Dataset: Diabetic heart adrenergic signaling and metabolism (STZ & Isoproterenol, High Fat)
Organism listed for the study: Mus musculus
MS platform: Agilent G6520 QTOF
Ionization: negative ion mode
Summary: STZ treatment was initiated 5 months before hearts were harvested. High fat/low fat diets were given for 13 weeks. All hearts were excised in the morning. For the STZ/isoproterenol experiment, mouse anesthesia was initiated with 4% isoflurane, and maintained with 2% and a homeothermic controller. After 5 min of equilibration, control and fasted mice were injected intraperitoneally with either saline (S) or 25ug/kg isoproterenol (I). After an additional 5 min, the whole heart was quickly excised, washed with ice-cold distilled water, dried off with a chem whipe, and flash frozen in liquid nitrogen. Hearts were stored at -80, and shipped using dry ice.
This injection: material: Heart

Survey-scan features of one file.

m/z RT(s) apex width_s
473.281 823 9.8e2 31
276.050 823 6.2e2 49
249.037 824 1.1e3 42
257.819 824 7.7e2 19
459.308 824 6.0e2 10
156.946 824 5.6e2 9
297.824 825 9.6e2 46
132.869 825 8.7e2 56
248.975 827 7.4e2 8
329.093 827 6.0e2 14
120.040 828 7.0e2 21
219.847 829 9.8e2 34
505.280 830 5.8e2 12
255.821 831 7.5e2 7
289.913 831 6.6e2 6
607.381 831 6.0e2 14
314.907 831 5.8e2 23
519.109 831 5.8e2 25
488.278 832 8.0e2 7
470.255 832 7.1e2 29
275.105 832 7.0e2 28
491.272 832 6.8e2 25
211.080 832 6.6e2 17
472.248 832 6.1e2 16
299.822 832 5.8e2 12
172.832 833 6.5e2 8
448.271 833 6.0e2 13
255.824 834 7.4e2 26
288.071 837 6.7e2 11
195.905 839 1.2e3 10
390.253 839 9.2e2 40
233.046 839 8.9e2 13
673.357 840 8.6e2 22
442.137 841 7.3e2 34
637.356 841 6.2e2 24
299.820 841 5.7e2 16
691.976 842 6.1e2 48
671.333 842 5.9e2 34
141.019 844 8.1e2 7
443.136 844 7.5e2 26
435.282 845 9.7e2 26
938.998 845 8.3e2 147
444.244 845 6.7e2 31
443.129 846 8.8e2 22
263.008 847 7.6e2 43
174.060 848 8.3e2 29
517.281 848 7.5e2 11
248.976 849 7.4e2 18
502.262 849 6.5e2 12
423.268 850 6.8e2 12
170.833 850 6.3e2 87
297.823 851 9.5e2 48
475.294 851 7.0e2 16
519.108 851 6.4e2 8
361.192 851 6.2e2 33
637.345 851 6.0e2 11
248.971 852 7.3e2 9
366.887 852 6.7e2 55
635.357 853 1.0e3 118
501.266 853 1.0e3 31
617.348 853 7.1e2 58
404.231 853 6.0e2 19
446.250 853 5.8e2 23
289.909 855 6.2e2 19
208.073 855 5.7e2 24
216.913 855 5.6e2 11
310.903 856 1.3e3 79
211.081 856 6.7e2 6
504.289 856 6.5e2 12
448.270 856 6.3e2 20
470.263 856 5.7e2 15
235.922 856 5.6e2 32
270.904 857 7.0e2 12
209.937 857 6.2e2 10
318.148 858 5.7e2 25
155.948 859 8.1e2 21
347.210 859 6.1e2 42
299.824 859 6.0e2 8
450.301 859 6.0e2 24
293.892 859 5.7e2 14
562.037 860 1.0e3 13
276.051 860 6.2e2 15
195.033 860 5.9e2 28
662.105 861 1.1e3 10
273.883 861 6.2e2 67
156.948 863 8.4e2 20
515.288 863 7.9e2 6
274.880 864 9.4e2 8
1017.957 864 8.8e2 17
339.035 865 7.7e2 32
278.154 865 6.2e2 33
529.297 865 5.7e2 21
274.882 866 8.5e2 61
459.307 866 8.4e2 27
120.037 866 8.0e2 46
444.243 866 7.3e2 17
448.278 866 6.4e2 30
490.294 866 6.4e2 23
250.982 866 6.1e2 5
257.925 867 8.8e2 49
617.346 867 7.7e2 35
475.298 867 7.6e2 17
275.105 867 7.0e2 10
462.281 867 6.7e2 15
517.283 868 6.4e2 23
211.084 868 5.9e2 9
637.357 868 5.7e2 6
530.308 870 7.0e2 18
671.341 870 6.8e2 30
138.941 871 1.0e3 78
209.933 871 9.4e2 43
249.038 871 7.0e2 6
289.911 871 6.9e2 52
270.904 872 5.9e2 5
443.133 873 8.3e2 28
693.973 873 6.6e2 99
318.151 874 6.1e2 16
221.843 874 5.7e2 52
257.927 875 8.0e2 24
416.271 876 1.1e3 69
176.046 876 1.1e3 82
491.270 876 7.9e2 31
192.071 876 6.2e2 16
219.846 877 9.3e2 30
116.964 878 1.1e3 50
450.299 878 7.8e2 12
477.279 878 6.5e2 8
435.282 879 1.2e3 35
312.910 879 9.6e2 18
404.230 879 6.1e2 11
253.018 879 5.8e2 18
673.363 880 8.7e2 85
211.079 880 6.5e2 20
257.820 881 8.1e2 33
432.262 881 7.2e2 12
504.299 881 7.0e2 8
419.260 881 5.8e2 13
671.334 882 5.9e2 13
470.257 883 7.7e2 74
259.922 883 6.8e2 19
490.296 883 6.5e2 12
290.909 883 6.0e2 34
416.267 884 8.9e2 13
444.244 884 6.5e2 32
637.347 885 7.9e2 69
505.273 887 7.1e2 31
1017.963 888 9.9e2 187
1159.986 888 7.5e2 10
172.831 888 6.1e2 38
255.823 889 9.0e2 38
132.869 889 8.3e2 84
294.891 889 6.3e2 36
209.935 890 9.1e2 29
275.109 890 8.4e2 22
211.081 890 5.9e2 9
450.299 891 7.8e2 5
529.286 891 6.5e2 23
490.290 892 5.9e2 10
195.907 893 1.1e3 70
299.821 893 7.6e2 39
504.287 893 5.7e2 8
174.059 894 8.8e2 30
156.947 894 8.6e2 46
273.884 894 6.7e2 34
472.258 894 5.6e2 14
473.284 895 9.4e2 54
364.235 895 5.8e2 15
459.307 896 8.1e2 17
462.274 897 8.4e2 54
293.892 897 7.1e2 61
209.937 898 7.3e2 6
517.281 898 6.9e2 25
404.236 898 6.6e2 13
365.222 898 6.2e2 7
260.923 898 5.8e2 8
488.287 899 9.1e2 16
635.357 899 8.5e2 15
290.905 899 6.1e2 8
274.884 900 9.6e2 12
405.159 900 7.4e2 48
364.240 900 7.2e2 56
199.803 900 6.8e2 7
248.972 901 7.9e2 37
235.921 901 7.1e2 17
361.190 901 6.5e2 21
311.903 901 6.2e2 9
268.902 902 1.2e3 88
502.265 902 6.1e2 8
404.230 903 7.9e2 28
490.301 903 7.8e2 17
209.933 906 7.4e2 6
327.023 907 9.3e2 66
270.899 907 7.5e2 25
250.984 907 5.6e2 4
283.265 908 1.2e3 161
501.267 908 1.1e3 80
233.043 908 1.0e3 30
306.074 909 1.2e3 8
275.220 909 7.6e2 35
423.274 909 6.7e2 43
